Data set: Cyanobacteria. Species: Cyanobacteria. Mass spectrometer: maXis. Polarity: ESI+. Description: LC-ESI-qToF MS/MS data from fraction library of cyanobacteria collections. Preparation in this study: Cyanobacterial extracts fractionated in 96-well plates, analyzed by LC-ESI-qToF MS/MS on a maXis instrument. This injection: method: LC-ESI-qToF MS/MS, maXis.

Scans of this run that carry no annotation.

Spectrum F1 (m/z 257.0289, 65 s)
Product m/z = 178.9449 196.9559 134.9563 132.9606 176.9506 201.1840 180.0978 133.9093 239.1477 158.9269 142.1252 177.9307 135.9521 180.9438 203.1871 98.1039 179.9419 194.9617 152.9783 147.9408 190.9677 135.9593 147.0443 162.9759 168.9820 255.1321 116.0662 152.9611 254.9542 255.0654 102.0049 102.9072 198.9521 215.0029 101.9506 195.9102
abundance = 999 345 301 203 155 148 113 100 99 97 93 93 91 88 88 84 84 84 82 80 80 75 75 75 75 73 71 71 71 71 69 69 69 69 68 68

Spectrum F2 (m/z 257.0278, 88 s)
Product m/z = 178.9453 134.9556 179.9533 176.9503 162.9711 196.9590 176.9873 187.0044 189.1711 181.0232 132.9442 181.9882 193.9714 216.1046 136.9662 153.1361 135.8901 212.9590 180.9884 139.8902 183.9288 219.2133 136.9499 180.9402 167.1405
abundance = 999 218 144 115 112 87 78 76 75 70 63 63 63 63 61 61 60 60 58 57 57 57 55 55 53

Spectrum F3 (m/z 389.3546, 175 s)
Product m/z = 149.0241 136.9726 150.0304 387.1583 147.1190 111.0475 129.0564 201.0739 223.0625 375.2359 265.1024 168.9380 245.0910 133.0793 316.0967 323.2321 160.0501 272.1859 345.2079 387.2836 119.0846 131.9203 317.1331 350.0902 332.1068 387.1996 187.0911 224.0919 331.1712 372.3929 326.9798 308.9726
abundance = 999 877 799 766 655 633 611 555 544 500 477 466 466 455 455 455 444 444 444 444 422 422 422 422 411 400 388 388 388 388 366 311

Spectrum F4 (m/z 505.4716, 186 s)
Product m/z = 503.3195 151.0475 349.1378 415.1387 421.0667 126.0675 387.1231 407.6884 231.1071 404.0046 465.2313 501.6911 206.0847 217.0881 231.0618 443.2192 185.1258 194.0043 464.2147 168.0908 378.9724 469.2183 419.9364 358.9656 425.1602 426.2557 181.0121 381.8210 441.2484 487.2232 135.0746 223.0655 288.9198 389.1341 252.1157 253.0609
abundance = 999 940 940 911 823 808 808 808 749 735 720 720 691 691 691 691 676 661 661 646 646 646 617 602 602 602 588 588 588 588 573 573 573 573 558 558

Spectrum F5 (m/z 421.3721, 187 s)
Product m/z = 385.2371 403.2485 404.2531 259.2436 386.2399 315.1629 289.1361 149.1274 121.0996 367.2357 237.1263 257.2311 203.1822 349.2212 357.2401 223.1473 339.2298 135.0655 255.1387 387.2370 147.1163 285.1866 161.1291 384.1655 205.1954 217.1206 286.0945 127.0032 142.9402 253.1434 133.1185 164.1186 217.0854 383.1795 405.2558 419.2625
abundance = 999 842 340 278 223 132 96 95 94 90 87 87 86 86 83 80 77 76 76 76 72 67 65 64 63 63 63 61 60 60 59 57 57 57 57 57

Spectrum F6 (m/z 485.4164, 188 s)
Product m/z = 443.2408 444.2403 435.2547 445.2462 227.1707 304.2033 444.2885 148.9907 129.0995 227.0208 184.9636 275.2312 299.2347 161.1446 309.2277 442.2944 367.1743 436.7172 167.9929 288.1107 191.0998 356.8391 423.2830 455.2441 407.2148 147.1164 446.2493 185.1017 219.1012 313.2124 443.1694
abundance = 999 173 120 113 94 90 90 87 85 83 80 80 80 78 76 76 74 72 71 69 67 67 67 67 65 64 64 62 62 62 62

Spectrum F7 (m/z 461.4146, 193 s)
Product m/z = 425.2697 273.2194 407.2586 169.0475 408.2597 135.1140 257.2238 275.2368 443.2748 255.1195 389.2439 459.2301 427.2219 444.2806 167.0719 191.1465 426.2622 147.1158 151.0360 243.1077 187.1484 205.0920 207.0686 259.1781 153.0940 213.1281 207.1752 214.1344 417.0506 197.0821 279.1900 123.1181 225.0875 366.2481 420.2602 377.0190
abundance = 999 819 809 731 687 507 463 463 443 439 419 380 361 361 346 346 336 322 317 317 312 307 287 287 273 273 268 268 268 249 249 244 244 244 244 239

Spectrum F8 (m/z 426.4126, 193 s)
Product m/z = 220.0683 153.0547 257.2310 388.6791 157.1035 275.1915 271.1956 170.0676 151.1112 201.0881 336.9180 391.2213 424.1552 173.0944 384.0562 312.2868 327.8780 308.2596 386.1882 247.1326 151.0673
abundance = 999 963 869 851 814 814 796 777 759 759 759 759 759 740 740 684 684 666 666 648 481

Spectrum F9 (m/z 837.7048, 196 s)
Product m/z = 419.2424 401.2306 275.2379 373.2284 421.2415 420.2493 383.2175 164.1569 445.1530 122.0254 605.3839 535.2050 195.0674 314.2098 463.7394 168.0729 187.1428 191.0636 266.1080 313.1404 341.2124 316.1987 337.1607 375.2133 597.2891 607.3634 806.2816 317.1902 327.0860 361.1597 163.1158 421.2794 672.3157 127.0705 256.2173 502.2712
abundance = 999 305 197 196 157 132 125 97 89 83 83 80 78 77 77 75 74 74 74 74 74 72 72 72 72 72 72 70 70 70 69 69 69 67 67 67

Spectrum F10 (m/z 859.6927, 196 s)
Product m/z = 441.2232 442.2287 297.2209 298.2252 137.0663 330.7234 249.0564 409.2573 95.0477 395.2152 321.1431 443.2169 421.1855 423.2177 309.2003 807.3046 821.1241 823.3836 645.9875 661.0847 331.0746 401.1505 395.1869 281.1552 420.2539 485.1836 315.1558 587.1880 691.2321 821.7343 856.9781 189.0971 316.2270 847.4171 404.2451 401.2143
abundance = 999 320 141 112 102 100 97 97 88 87 85 80 78 78 77 77 77 77 75 75 73 73 71 70 70 70 68 68 68 68 68 66 66 66 65 63

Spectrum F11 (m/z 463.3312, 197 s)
Product m/z = 461.2836 444.2805 461.2446 320.1253 419.2395 437.6865 438.2112 345.1453 421.0793 188.9767 362.1018 411.7809 460.2529 443.2795 176.1569 257.2438 279.0738 331.1502 401.2324 127.1109 371.3266 155.0155 121.0996 189.0971 300.1219 339.2194 347.1741 371.1732 431.2496 442.2357 294.1163 446.1946 208.1266 287.0410 376.1696 425.3241
abundance = 999 527 405 328 328 302 302 292 292 287 277 277 277 271 266 266 266 266 266 261 261 256 251 251 246 246 246 246 246 246 241 241 236 236 236 236

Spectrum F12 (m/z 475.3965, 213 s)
Product m/z = 275.2359 457.2587 149.1322 257.2263 173.1278 133.1011 167.0340 456.2764 459.2727 349.1699 187.1461 436.0938 184.0616 458.2677 156.0380 373.1888 443.2869 166.1284 163.1458 187.0234 243.0847 248.1568 147.1221 186.1428 374.7163 137.0250 137.0616 149.0232 389.1975 433.1833 135.1303 141.0505 151.0527 241.1944 281.1219 297.2266
abundance = 999 874 462 441 370 366 350 345 337 316 279 271 258 254 246 246 246 237 233 233 229 229 225 225 225 221 221 221 221 221 216 216 216 216 216 216

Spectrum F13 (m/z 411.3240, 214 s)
Product m/z = 333.2461 409.2167 352.2795 185.1342 124.1203 259.2456 210.9465 282.1771 157.0139 274.9013 353.2923 372.2360 241.1542 360.2075 375.2596 333.0798 175.1075 246.1610 371.2169 390.2305 107.0849 258.1767 275.0333 333.9155 383.1796 394.2084 186.9662 334.2409 363.2426 139.1122 193.0164 373.1195 285.1799 355.2255
abundance = 999 704 605 408 394 394 345 345 331 331 331 331 317 317 317 295 288 288 288 282 274 274 274 267 267 267 260 260 260 253 253 253 246 225

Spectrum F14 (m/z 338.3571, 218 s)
Product m/z = 289.0978 193.9768 296.1263 136.9545 151.1431 253.1846 227.1467 281.1085 315.2017 197.9824 249.1388 279.1336 181.0793 283.0033 296.1948 227.0658 295.1000 336.1298 189.0889 224.1279 257.1258 273.2180 318.1122 240.9966 286.6838 205.1320 258.2807 109.0624 173.1330 192.9362 336.2418 272.9418
abundance = 999 964 928 892 892 874 839 839 839 821 821 821 803 803 785 767 767 767 732 732 732 732 732 714 696 660 660 642 642 642 642 624

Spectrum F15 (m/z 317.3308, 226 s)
Product m/z = 239.1617 315.2223 240.1644 180.9842 241.1649 257.1959 175.1074 256.9247 229.0339 193.1600 102.0070 299.2297 127.0077 277.2139 175.1442 217.1176 227.1676 300.2356 237.1661 241.0027 281.1918 315.1034 185.1287 176.1437 197.1042 257.1704 101.0006 111.0413 208.0721 271.1104 300.1701 227.0417 259.2070 160.0880 163.0040 258.9476
abundance = 999 197 175 50 47 34 34 34 32 31 30 29 29 29 28 28 27 27 26 26 26 26 26 25 25 25 24 24 24 24 24 24 24 23 23 23

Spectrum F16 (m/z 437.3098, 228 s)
Product m/z = 400.2624 219.1308 360.0980 418.2588 204.0761 381.1492 389.1779 232.0947 319.1246 376.2239 383.1991 121.0624 135.1165 417.2599 315.2266 400.3062 434.2467 200.0879 201.0178 385.1804 403.2417 145.0989 284.1532 354.8912 254.8909 399.2576 219.0984 372.2322 396.1845 316.1635 226.1673 278.0577 357.2529 435.2700 171.1151 203.1080
abundance = 999 972 702 675 648 621 621 608 608 608 608 594 594 594 581 581 581 567 567 567 567 554 554 554 540 540 527 527 527 513 500 500 500 500 486 486

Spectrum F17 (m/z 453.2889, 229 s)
Product m/z = 239.1597 451.2302 215.1111 413.2660 434.3172 171.0318 203.9710 201.0855 264.0736 165.1322 408.2397 149.1317 241.0183 281.9399 422.7348 433.2154 240.1634 377.1160 130.9966 235.1146 239.0884 333.9301 365.1983 389.2054 407.1549 236.1042 451.2008 278.1639 341.2419 393.2354
abundance = 999 138 105 101 101 99 99 95 93 89 87 85 85 85 85 85 83 83 81 81 81 81 81 80 78 74 72 68 68 68

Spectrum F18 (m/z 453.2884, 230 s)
Product m/z = 239.1640 240.1606 451.2108 433.1900 413.1879 325.0994 300.1637 413.2648 179.1408 326.8418 315.2269 278.0713 298.1504 299.0891 322.8395 329.1156 367.3045 327.9507 135.1073 166.0081 392.1594 155.0034 159.1205 296.1576 359.2418 438.2379 373.1200 419.2446 437.2221 420.2637 415.2006 273.2216 149.1003 365.1682
abundance = 999 919 785 731 580 500 491 464 455 455 446 410 401 401 401 401 392 383 375 375 375 366 366 366 366 366 357 357 348 339 330 321 312 312

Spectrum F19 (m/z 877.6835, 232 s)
Product m/z = 437.1936 438.1946 439.1985 165.1682 326.0473 507.0101 770.7489 108.0571 440.4098 705.3033 499.3642 672.7708 525.2900 624.9074 739.0852 493.2116 531.3184 719.4619 782.1261 819.5125 303.1219 505.2016 255.1327 331.1294 559.3351
abundance = 999 374 127 63 52 50 47 45 43 42 41 41 40 40 40 38 38 38 38 38 37 37 36 36 36

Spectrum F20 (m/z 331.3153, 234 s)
Product m/z = 133.0963 135.0793 121.0996 226.9997 211.1516 161.1345 145.0988 155.1047 285.2133 311.2083 175.1073 299.1299 313.0996 154.9883 215.1839 93.0639 162.9989 203.1787 273.9518 91.0611 215.1343 259.0949 111.0413 105.0682 162.0983 167.0297 171.1123 187.1472 296.2118 199.1459 149.0976 149.1316 175.1469 205.1205 329.1519 131.0785
abundance = 999 885 873 784 771 733 708 708 683 645 632 632 632 620 620 607 607 607 607 594 594 594 582 569 569 569 569 569 569 556 544 544 531 531 531 519

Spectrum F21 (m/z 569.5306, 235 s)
Product m/z = 239.1607 240.1629 353.2074 354.2068 443.1860 435.1840 551.2598 280.1884 244.1047 140.0656 158.9646 238.1815 292.0383 109.0977 211.0851 405.1815 513.2288 555.3458 290.9309 355.1924 356.9104 467.1735 217.1699 520.1126 363.2271 567.3925 182.9314 241.1726 494.2187 549.2584 216.9564 311.2504 371.2093 471.2984 506.2387 527.1884
abundance = 999 277 270 246 141 105 91 90 83 77 75 70 70 69 69 69 69 69 67 67 67 67 66 66 62 62 61 61 61 61 59 59 59 58 58 58

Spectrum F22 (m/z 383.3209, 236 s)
Product m/z = 239.1608 381.1960 315.1063 344.2477 211.1546 279.8688 268.2970 244.9635 318.1193 345.2418 127.1064 145.0126 347.1889 303.1561 337.1958 276.1314
abundance = 999 731 698 634 612 516 483 451 440 440 408 408 408 397 387 365

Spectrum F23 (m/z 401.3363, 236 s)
Product m/z = 361.2393 343.2274 362.2425 344.2445 383.2178 317.2077 163.1437 173.1251 215.1445 129.0746 95.0516 190.1767 297.3122 225.0792 257.1258 361.3147 269.0569 201.1220 93.0792 202.1731 133.0611 163.1082 287.1658 229.1965 253.1624 302.8513 119.1325 161.1325 297.2181 315.2378 384.2279 189.1628 319.1777 349.1976 109.1019 145.0988
abundance = 999 594 416 312 222 158 156 126 122 120 118 118 116 110 110 110 108 106 104 104 102 102 100 98 98 98 94 94 94 94 94 92 92 92 90 90

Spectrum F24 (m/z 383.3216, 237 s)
Product m/z = 345.2419 383.3199 361.1674 276.1333 235.1298 291.1008 243.1483 273.1030 239.1494 363.2047 305.1342 136.9755 317.1726 313.1421 355.2099 300.0841 343.2220 193.0413 217.0562 338.1430 342.2314 344.1998 230.9593 231.0893 369.2515 99.0484 276.1994 353.8237 178.9436 203.1080 308.1866 166.0566 282.0101 177.1117 203.1789 259.2232
abundance = 999 953 608 597 563 563 551 551 540 540 528 516 516 505 505 482 482 471 471 459 459 459 448 448 448 436 436 436 425 425 425 413 413 402 402 402

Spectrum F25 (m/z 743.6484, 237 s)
Product m/z = 383.2191 401.2300 384.2231 413.2629 402.2327 277.2454 359.2263 384.6729 383.2907 430.2794 399.1803 724.7545 740.3669 261.1747 535.7484 404.2772 527.1797 703.3328 563.3416 414.2588 453.2755 592.0682 177.1779 347.2262 373.1388 385.2152 409.1407 484.2944 547.1940 246.0830 411.0749 724.1332 269.1624 283.1942 388.1989 565.7859
abundance = 999 440 255 128 90 69 69 68 67 60 56 54 54 52 51 50 49 49 48 47 47 47 46 46 46 46 46 46 46 44 44 44 43 43 43 43

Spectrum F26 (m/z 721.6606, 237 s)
Product m/z = 361.2374 343.2259 362.2395 344.2284 297.2227 317.2122 279.1548 177.1236 317.1371 249.1484 159.1127 325.2142 259.0791 191.1054 363.2465 346.2184 361.3338 203.1750 538.7740 213.1486 215.1928 231.2164 430.1803 139.0494 229.1304 301.2270 365.2439 719.8400 215.1549 247.1346 257.2280 260.3104 232.1432 259.1431 540.2391 178.1327
abundance = 999 285 280 120 86 84 80 74 71 68 62 61 59 58 57 56 55 54 53 52 52 52 52 50 50 50 50 49 48 48 48 48 47 47 47 46

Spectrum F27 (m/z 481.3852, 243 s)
Product m/z = 437.2647 438.2636 460.2838 479.3101 439.2984 453.7365 387.7809 464.2444 459.2760 273.0630 419.2527 167.0706 145.1034 289.1616 276.2386 235.0379 275.2341 168.1024 461.3038 163.0292 273.2176 358.8637 478.2856 399.6846 416.8349 350.2427 374.1996 479.2472 123.1135 207.0140 441.2118 461.2182 468.8001 197.1235 321.1711 357.8542
abundance = 999 318 263 185 179 179 173 166 163 157 151 148 142 142 139 133 133 130 130 127 124 124 124 121 121 118 118 118 115 115 115 115 115 112 112 109

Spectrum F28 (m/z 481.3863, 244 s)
Product m/z = 437.2663 438.2641 439.2695 463.2511 468.2921 135.1255 377.2082 458.2449 207.0285 263.1945 470.6849 355.0294 461.2659 275.0296 364.1604 122.1199 353.2620 419.2569 478.1219 439.0485 446.0640 470.2318 116.9812 136.1150 193.1184 408.1064 412.4471 413.2622 443.3240 201.1275 256.1154 387.7698 448.8419 479.2106 391.8118 438.3275
abundance = 999 304 140 137 94 85 85 76 73 73 73 72 72 70 70 67 67 67 67 66 66 66 64 64 64 64 64 64 64 63 60 60 59 59 57 57

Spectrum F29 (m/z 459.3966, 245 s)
Product m/z = 441.2638 423.2505 442.2712 273.2195 187.1482 379.2612 377.2440 397.2776 378.2480 424.2616 395.2625 398.2746 443.2719 399.2740 380.2691 165.0556 406.2408 145.1038 256.2157 190.1714 413.2686 147.1150 253.1215 423.3161 414.2764 361.2493 317.1869 163.1140 269.1583 107.0829 359.2427 149.0185 231.2135 456.3607 137.0933 285.2036
abundance = 999 408 291 235 211 188 174 174 164 164 146 146 140 135 129 116 102 97 94 90 89 84 84 84 80 77 76 74 74 72 71 70 69 69 67 66

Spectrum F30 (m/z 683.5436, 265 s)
Product m/z = 615.2974 616.3000 484.2000 387.1468 336.2536 597.2831 169.0519 505.1915 149.0975 333.2429 627.3707 136.9730 649.0655 257.1384 527.4213 325.2028 514.8392 429.2024 565.7711 282.1769 483.2873 619.2980 440.9477 577.7560 610.2596 316.1115 584.1106 585.9683 605.2758 233.1536 311.2679 321.8850 559.7904 618.2979 317.0907 363.2232
abundance = 999 242 161 150 131 126 122 116 113 113 111 109 109 107 107 105 105 98 98 96 96 96 94 94 94 92 92 92 92 89 89 89 89 89 87 87

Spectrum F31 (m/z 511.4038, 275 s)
Product m/z = 467.2786 509.2628 237.0391 423.2473 209.0146 468.2757 214.1869 237.2244 436.2432 372.6506 441.2559 265.0833 442.2719 483.2351 238.0385 406.2518 371.1388 509.7909 470.3141 227.1797 357.1361 503.5608 397.7820 383.1873 351.8388 353.2623 431.7085 468.2365 245.0508 329.2559 355.1385 149.0199 463.7908 489.2329 435.2505 424.2464
abundance = 999 566 352 295 279 267 243 239 239 230 222 218 210 210 206 206 198 198 194 182 178 178 170 166 162 162 162 162 158 158 158 146 146 146 142 97

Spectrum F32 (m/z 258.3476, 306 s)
Product m/z = 189.1658 198.9554 204.1410 197.9966 256.2558 113.1312 215.0951 219.1192 157.1013 166.9940 179.9620 202.1140 130.0805 107.0438 213.0268 216.9216 256.2940 159.1329 189.1138
abundance = 999 876 845 784 738 692 692 692 676 676 676 676 661 645 599 599 599 569 569

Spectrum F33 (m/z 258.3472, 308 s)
Product m/z = 204.1350 167.1431 256.2621 126.0946 175.1129 199.1462 234.9409 139.0162 197.9854 207.1721 217.9808 209.0839 216.9127 133.0039 172.8897 215.1393 201.0405 243.1826 256.2910
abundance = 999 710 710 638 618 587 525 515 494 484 484 433 433 422 391 371 360 360 319

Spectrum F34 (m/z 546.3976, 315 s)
Product m/z = 527.0247 135.1258 107.9619 446.2035 447.1792 123.1138 151.0576 257.2186 448.2137 266.0888 287.2234 468.2910 462.8875 174.0927 389.2291 543.3888 504.2351 99.0403 289.0913 485.8022 405.1620 450.1927 451.2404 480.9855 485.1139 401.9922 467.2773 521.2847 403.1686 429.2607 510.2812 193.8966 224.0656 348.1762 371.0816 398.2747
abundance = 999 931 725 685 685 643 643 643 643 629 629 629 616 602 602 588 575 561 561 547 534 534 534 534 534 520 520 506 493 493 493 479 479 479 479 479

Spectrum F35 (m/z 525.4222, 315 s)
Product m/z = 426.2318 427.2305 251.0507 428.2613 443.2285 298.1921 262.2123 253.0772 487.2812 426.2812 105.0643 391.1826 252.0653 424.2624 111.9975 270.2019 152.0693 439.2411 484.3034 234.2216 223.0214 312.2029 253.1120 272.1865 440.2550 99.0398 368.2544 449.8466 506.3245 300.1895 328.9169 493.2643 263.2272 288.9154 331.1653 440.8857
abundance = 999 646 599 484 446 430 423 407 407 400 392 384 377 377 346 346 338 338 338 331 323 323 307 307 307 292 292 292 292 284 284 284 277 277 277 277

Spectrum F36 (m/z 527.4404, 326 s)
Product m/z = 525.2845 495.2764 481.2964 252.0682 213.1689 439.2323 425.0492 422.4524 449.2262 195.1174 161.1320 183.1738 397.8416 365.2133 251.0515 245.0819 469.7534 525.2305 177.0534 508.3191 446.2115 381.0674 452.2745 159.1102 202.1081 376.4322 450.3021 493.7236 451.2580 239.1468 484.1935 513.2787 519.2510 450.2301 306.9755 499.8527
abundance = 999 564 457 450 442 442 435 427 420 397 389 389 389 366 358 351 343 343 335 335 328 320 313 305 305 305 305 305 298 290 290 290 290 282 275 275

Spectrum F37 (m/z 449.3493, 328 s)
Product m/z = 189.1602 292.1203 447.2536 264.9312 274.2222 373.1965 230.0470 295.9721 302.9450 359.1623 421.2430 356.3171 401.2384 409.1931 403.1459 372.2208 447.3095 281.2455 353.9852 212.0143 147.1145 226.9490 368.2238 412.3912 168.1736 215.1783 224.1549 161.0261 256.1155 283.1273
abundance = 999 928 928 910 892 874 838 838 838 838 838 803 803 803 785 767 732 714 714 696 678 678 678 660 642 642 642 624 624 624

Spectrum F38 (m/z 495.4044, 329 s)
Product m/z = 451.2798 493.3138 493.2265 172.1263 288.9205 220.9429 383.1676 362.9352 379.1896 463.2209 226.9536 457.8491 476.2531 241.1902 451.2382 222.9260 354.2764 437.0247 450.2639 91.0516 452.2366 453.2455 95.0845 349.1677 274.0242 439.2503 452.2835 298.2117 399.7567 407.2469 464.2664 301.8271 407.8936 155.0601 259.9989 356.9049
abundance = 999 726 380 368 357 335 301 296 290 290 285 279 268 262 262 257 251 245 245 240 240 240 234 234 229 229 229 223 223 223 223 218 218 212 212 212

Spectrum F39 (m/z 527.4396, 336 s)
Product m/z = 509.2818 447.2441 525.2862 524.3351 483.1343 482.7583 484.2458 457.2958 386.9785 495.2676 457.8875 274.0473 343.1409 325.1885 466.2235 504.6596 423.2787 458.9397 486.8986 214.8775 265.1480 265.2809 411.1794 487.2499 525.2394 128.0616 280.9649 313.0010 422.8654 449.2502 483.3048 510.2933 130.0054 273.2146 159.9596 338.9335
abundance = 999 967 924 623 602 591 558 548 537 537 526 516 516 505 494 494 483 473 473 462 462 462 462 462 451 430 430 430 430 430 419 419 408 408 397 397

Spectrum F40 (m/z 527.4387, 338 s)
Product m/z = 447.2509 525.2886 509.2967 485.2932 484.3044 483.2810 406.8537 483.3151 401.7486 510.2988 382.8330 171.1125 246.1922 429.2234 274.8782 151.0379 160.9805 221.1501 226.9549 173.1304 449.2574 265.1060 318.2259 382.3543 431.2374 510.2134 369.2400 422.7920 462.1597 507.3007 448.2453
abundance = 999 936 891 648 603 504 486 486 459 459 450 432 432 396 387 378 378 369 369 360 342 333 324 324 324 324 315 315 315 315 279
